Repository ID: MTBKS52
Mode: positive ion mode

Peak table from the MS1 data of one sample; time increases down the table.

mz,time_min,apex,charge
510.495,15.92,4.6e1,-
617.417,15.92,4.6e1,-
616.572,15.92,4.4e1,-
633.415,15.92,3.9e1,-
526.520,15.92,3.7e1,-
146.980,15.92,3.4e1,-
382.211,15.92,3.1e1,-
546.492,15.92,3.1e1,-
584.603,15.92,2.8e1,-
732.725,15.92,1.8e1,-
632.420,15.92,1.6e1,-
578.550,15.93,6.7e1,-
634.610,15.93,6.3e1,-
182.960,15.93,3.0e1,-
380.204,15.94,6.8e1,-
580.566,15.94,6.6e1,-
624.640,15.94,4.0e1,-
605.577,15.94,3.7e1,-
381.210,15.94,3.6e1,-
661.618,15.94,3.0e1,-
671.611,15.94,2.0e1,-
284.910,15.94,1.8e1,-
245.886,15.94,1.6e1,-
590.553,15.95,6.5e1,-
737.461,15.95,3.3e1,-
522.479,15.95,3.2e1,-
564.536,15.96,6.9e1,-
551.523,15.96,3.5e1,-
659.612,15.96,2.6e1,-
689.670,15.96,2.2e1,-
558.496,15.96,2.1e1,-
566.556,15.97,6.9e1,1
540.539,15.97,5.1e1,-
591.549,15.97,4.7e1,-
569.566,15.97,2.5e1,-
182.184,15.97,2.4e1,-
549.501,15.97,2.3e1,-
531.429,15.97,2.2e1,-
536.503,15.97,4.7e1,-
814.501,15.97,4.4e1,-
635.608,15.97,3.7e1,-
534.487,15.97,3.5e1,-
774.533,15.97,2.0e1,-
408.345,15.97,1.6e1,-
383.306,15.97,1.5e1,-
523.358,15.98,5.9e1,-
646.596,15.98,4.8e1,-
615.545,15.98,2.8e1,-
583.580,15.98,2.3e1,-
443.329,15.98,1.8e1,-
650.647,15.99,5.3e1,-
630.588,15.99,4.5e1,-
520.468,15.99,2.5e1,-
665.661,15.99,2.0e1,-
813.499,16.00,8.0e1,-
578.546,16.00,7.6e1,-
594.583,16.00,6.5e1,-
184.983,16.00,5.9e1,-
610.622,16.00,4.4e1,-
586.514,16.00,3.5e1,-
489.334,16.00,1.5e1,-
618.582,16.01,6.1e1,-
633.599,16.01,4.1e1,-
574.520,16.01,3.9e1,-
690.667,16.01,3.7e1,-
648.639,16.02,5.5e1,-
638.635,16.02,5.2e1,-
676.659,16.02,3.8e1,-
674.636,16.02,3.5e1,-
537.504,16.02,3.0e1,-
617.575,16.02,2.7e1,-
525.501,16.02,1.9e1,-
480.423,16.02,1.7e1,-
245.878,16.02,1.6e1,-
658.600,16.02,3.5e1,-
145.953,16.02,2.7e1,-
601.537,16.02,2.2e1,-
728.677,16.02,1.6e1,-
568.566,16.03,5.9e1,-
662.643,16.03,5.0e1,-
140.996,16.03,3.8e1,-
560.495,16.03,3.8e1,-
657.599,16.03,2.6e1,-
689.656,16.03,2.3e1,-
401.295,16.03,2.2e1,-
531.383,16.03,1.5e1,-
592.573,16.04,6.6e1,-
624.622,16.04,5.9e1,-
593.562,16.04,4.4e1,-
570.562,16.04,3.4e1,-
621.598,16.04,3.3e1,-
661.413,16.04,3.0e1,-
661.624,16.04,2.7e1,-
435.292,16.04,2.1e1,-
250.174,16.05,7.4e1,-
665.388,16.05,6.0e1,-
228.192,16.05,6.0e1,-
633.412,16.05,4.8e1,-
579.557,16.05,3.9e1,-
647.614,16.05,3.3e1,-
572.486,16.05,2.6e1,-
587.501,16.05,2.2e1,-
181.117,16.05,2.1e1,-
142.994,16.05,2.0e1,-
637.410,16.05,1.9e1,-
712.655,16.05,1.9e1,-
576.538,16.06,5.9e1,-
646.611,16.06,4.0e1,-
616.404,16.06,3.7e1,-
140.993,16.06,3.2e1,-
522.488,16.06,3.1e1,-
498.489,16.06,2.8e1,-
536.513,16.07,5.0e1,-
574.514,16.07,3.9e1,-
377.260,16.07,1.8e1,-
310.809,16.08,5.4e1,-
332.289,16.08,4.9e1,-
623.628,16.08,3.2e1,-
506.460,16.08,2.1e1,-
103.960,16.08,2.1e1,-
679.665,16.08,2.0e1,-
665.419,16.08,2.1e1,-
171.147,16.08,1.6e1,-
222.145,16.09,6.2e1,-
275.274,16.09,4.5e1,-
538.514,16.09,4.3e1,-
609.601,16.09,3.5e1,-
628.573,16.09,3.1e1,-
240.228,16.09,1.7e1,-
618.584,16.10,6.2e1,-
634.609,16.10,6.2e1,-
636.636,16.10,5.5e1,-
632.584,16.10,5.4e1,-
901.546,16.10,3.9e1,-
686.638,16.10,3.5e1,-
565.536,16.10,3.4e1,-
594.586,16.11,6.7e1,-
621.597,16.11,3.8e1,-
560.509,16.11,3.5e1,-
569.573,16.11,3.2e1,-
519.453,16.11,1.9e1,-
756.706,16.11,1.7e1,-
650.646,16.12,5.4e1,-
567.560,16.12,4.1e1,-
508.478,16.12,3.3e1,-
243.883,16.12,3.2e1,-
534.485,16.12,3.2e1,-
661.636,16.12,3.2e1,-
541.536,16.12,2.5e1,-
638.640,16.13,5.5e1,-
595.583,16.13,4.5e1,-
579.550,16.13,4.4e1,-
551.524,16.13,3.8e1,-
702.664,16.13,3.2e1,-
217.105,16.13,1.6e1,-
536.501,16.13,5.5e1,-
595.591,16.13,3.0e1,-
482.468,16.13,2.2e1,-
630.587,16.14,4.6e1,-
676.645,16.14,3.9e1,-
526.529,16.14,3.7e1,-
631.579,16.14,3.6e1,-
112.516,16.14,2.1e1,-
564.533,16.15,6.7e1,-
646.612,16.15,5.4e1,-
593.557,16.15,5.0e1,-
652.649,16.15,4.2e1,-
674.639,16.15,3.3e1,-
677.657,16.15,3.2e1,-
704.689,16.15,2.8e1,-
684.629,16.15,2.6e1,-
629.553,16.15,2.3e1,-
223.990,16.15,2.0e1,-
728.645,16.15,2.0e1,-
632.602,16.16,5.7e1,-
445.311,16.16,2.3e1,-
542.553,16.16,2.2e1,-
571.479,16.16,2.0e1,-
284.913,16.16,1.7e1,-
578.557,16.17,6.8e1,-
610.610,16.17,5.1e1,-
510.491,16.17,4.7e1,-
567.544,16.17,4.1e1,-
673.623,16.17,3.4e1,-
525.506,16.17,2.7e1,-
633.406,16.17,2.3e1,-
730.699,16.17,2.2e1,-
617.421,16.18,4.4e1,-
565.522,16.18,4.4e1,-
591.555,16.18,4.4e1,-
582.594,16.18,4.3e1,-
664.643,16.18,4.2e1,-
647.604,16.18,3.1e1,-
659.614,16.18,3.1e1,-
494.455,16.18,2.4e1,-
569.567,16.18,2.4e1,-
604.568,16.19,7.1e1,-
564.540,16.19,6.2e1,-
634.607,16.19,6.2e1,-
623.621,16.19,4.5e1,-
635.605,16.19,4.4e1,-
581.563,16.19,4.3e1,-
651.654,16.19,3.9e1,-
560.502,16.19,3.5e1,-
641.567,16.19,2.7e1,-
140.993,16.19,2.7e1,-
675.640,16.19,2.5e1,-
528.530,16.19,1.9e1,-
596.593,16.19,5.9e1,-
614.556,16.19,4.1e1,-
575.525,16.19,2.9e1,-
512.509,16.19,2.8e1,-
657.574,16.19,2.6e1,-
580.567,16.20,8.5e1,-
606.582,16.20,7.7e1,-
630.580,16.20,5.5e1,-
603.548,16.20,4.7e1,-
548.506,16.20,4.5e1,-
524.505,16.20,4.2e1,-
522.494,16.20,4.0e1,-
588.527,16.20,3.6e1,-
546.486,16.20,3.0e1,-
549.499,16.20,2.5e1,-
927.245,16.20,1.6e1,-
754.673,16.20,1.6e1,-
381.247,16.20,1.5e1,-
339.335,16.21,3.2e1,-
618.409,16.21,2.5e1,-
608.604,16.22,7.3e1,-
600.409,16.22,5.5e1,-
358.308,16.22,3.2e1,-
535.485,16.22,3.0e1,-
556.569,16.22,2.3e1,-
391.278,16.22,1.8e1,-
619.578,16.23,5.1e1,-
250.182,16.23,4.8e1,-
139.985,16.23,4.6e1,-
576.548,16.23,4.3e1,-
301.288,16.23,4.1e1,-
678.668,16.23,4.0e1,-
673.613,16.23,3.2e1,-
563.519,16.23,3.2e1,-
484.383,16.23,2.4e1,-
484.486,16.23,1.5e1,-
268.223,16.24,5.8e1,-
617.408,16.24,3.2e1,-
401.284,16.24,2.6e1,-
399.305,16.24,2.2e1,-
380.328,16.24,2.1e1,-
594.578,16.24,7.6e1,-
290.206,16.24,7.2e1,-
662.639,16.24,5.1e1,-
576.536,16.24,4.6e1,-
659.594,16.24,3.5e1,-
651.628,16.24,3.2e1,-
537.503,16.24,2.9e1,-
718.702,16.24,2.3e1,-
371.281,16.24,1.7e1,-
112.518,16.24,1.6e1,-
591.546,16.25,3.9e1,-
217.106,16.25,2.3e1,-
682.614,16.25,2.1e1,-
452.384,16.25,1.6e1,-
661.631,16.26,4.2e1,-
674.642,16.26,4.1e1,-
601.514,16.26,3.6e1,-
616.418,16.26,2.0e1,-
113.013,16.26,1.9e1,-
636.626,16.27,6.7e1,-
577.531,16.27,4.4e1,-
772.728,16.27,1.8e1,-
582.582,16.28,5.4e1,-
593.570,16.28,4.4e1,-
597.597,16.28,2.7e1,-
243.880,16.28,2.5e1,-
660.640,16.29,3.9e1,-
443.322,16.29,2.6e1,-
284.913,16.29,1.7e1,-
566.556,16.30,7.0e1,-
620.599,16.30,5.9e1,-
666.657,16.30,4.6e1,-
548.495,16.30,4.3e1,-
184.985,16.30,3.5e1,-
546.490,16.30,3.0e1,-
103.957,16.30,2.8e1,-
523.491,16.30,2.7e1,-
685.596,16.30,2.5e1,-
657.597,16.30,2.4e1,-
407.337,16.30,2.4e1,-
556.446,16.30,1.8e1,-
568.568,16.30,6.3e1,1
628.183,16.30,5.8e1,-
609.597,16.30,4.9e1,-
573.506,16.30,2.4e1,-
705.485,16.30,1.5e1,-
664.651,16.31,5.1e1,-
524.497,16.31,4.4e1,-
551.515,16.31,3.9e1,-
567.539,16.31,3.3e1,-
704.693,16.31,3.0e1,-
615.557,16.31,2.9e1,-
643.197,16.31,2.7e1,-
434.320,16.31,2.5e1,-
707.697,16.31,1.6e1,-
578.548,16.32,6.3e1,-
602.543,16.32,5.4e1,-
146.981,16.32,5.0e1,-
623.601,16.32,4.4e1,-
482.458,16.32,3.0e1,-
667.663,16.32,2.9e1,-
429.308,16.32,2.0e1,-
724.666,16.32,2.0e1,-
406.328,16.33,4.9e1,-
619.583,16.33,4.6e1,-
579.548,16.33,4.3e1,-
581.573,16.33,4.1e1,-
182.190,16.33,3.7e1,-
672.611,16.33,3.5e1,-
553.534,16.33,3.5e1,-
668.617,16.33,3.3e1,-
612.623,16.33,2.8e1,-
508.475,16.33,2.7e1,-
545.463,16.33,2.4e1,-
653.672,16.33,2.0e1,-
927.231,16.33,1.6e1,-
604.568,16.34,6.1e1,-
588.538,16.34,4.6e1,-
563.511,16.34,3.6e1,-
647.614,16.34,3.2e1,-
584.565,16.34,3.1e1,-
537.511,16.34,2.9e1,-
730.694,16.34,2.5e1,-
541.550,16.34,1.8e1,-
630.566,16.35,4.9e1,-
637.628,16.35,4.3e1,-
319.298,16.35,2.8e1,-
112.086,16.35,2.3e1,-
695.648,16.35,1.8e1,-
607.290,16.35,8.0e1,-
633.594,16.35,5.1e1,-
644.599,16.35,4.2e1,-
675.634,16.35,3.1e1,-
586.519,16.35,3.0e1,-
498.486,16.35,2.5e1,-
250.179,16.35,2.1e1,-
564.540,16.36,6.0e1,-
576.530,16.36,5.0e1,-
399.300,16.36,2.8e1,-
391.282,16.36,1.7e1,-
646.611,16.37,5.2e1,-
538.516,16.37,4.7e1,-
642.570,16.37,3.4e1,-
184.988,16.37,2.7e1,-
424.352,16.37,2.3e1,-
528.402,16.37,2.2e1,-
621.414,16.37,2.1e1,-
610.609,16.38,4.8e1,-
643.590,16.38,3.1e1,-
549.502,16.38,3.1e1,-
703.549,16.38,2.9e1,-
313.228,16.38,2.4e1,-
527.516,16.38,2.4e1,-
685.612,16.38,2.2e1,-
583.591,16.39,3.5e1,-
617.554,16.39,3.2e1,-
684.619,16.39,3.1e1,-
663.442,16.39,2.1e1,-
338.343,16.40,7.0e1,-
606.585,16.40,6.5e1,-
618.587,16.40,5.7e1,-
357.259,16.40,4.2e1,-
525.512,16.40,2.6e1,-
523.490,16.40,2.6e1,-
532.465,16.40,2.5e1,-
559.467,16.40,2.2e1,-
716.689,16.40,1.9e1,-
590.546,16.41,6.6e1,-
596.592,16.41,5.6e1,-
565.539,16.41,4.1e1,-
534.493,16.41,3.5e1,-
537.501,16.41,2.9e1,-
563.522,16.41,2.9e1,-
371.270,16.41,2.2e1,-
464.407,16.41,1.6e1,-
713.657,16.41,1.6e1,-
566.552,16.41,6.6e1,-
648.619,16.41,5.6e1,-
576.534,16.41,5.6e1,-
652.646,16.41,3.9e1,-
574.527,16.41,3.8e1,-
671.609,16.41,3.0e1,-
536.498,16.42,4.4e1,-
647.613,16.42,4.2e1,-
628.567,16.42,4.1e1,-
677.670,16.42,2.9e1,-
729.627,16.42,1.5e1,-
727.655,16.42,1.5e1,-
623.595,16.43,5.1e1,-
654.579,16.43,3.8e1,-
704.661,16.43,3.8e1,-
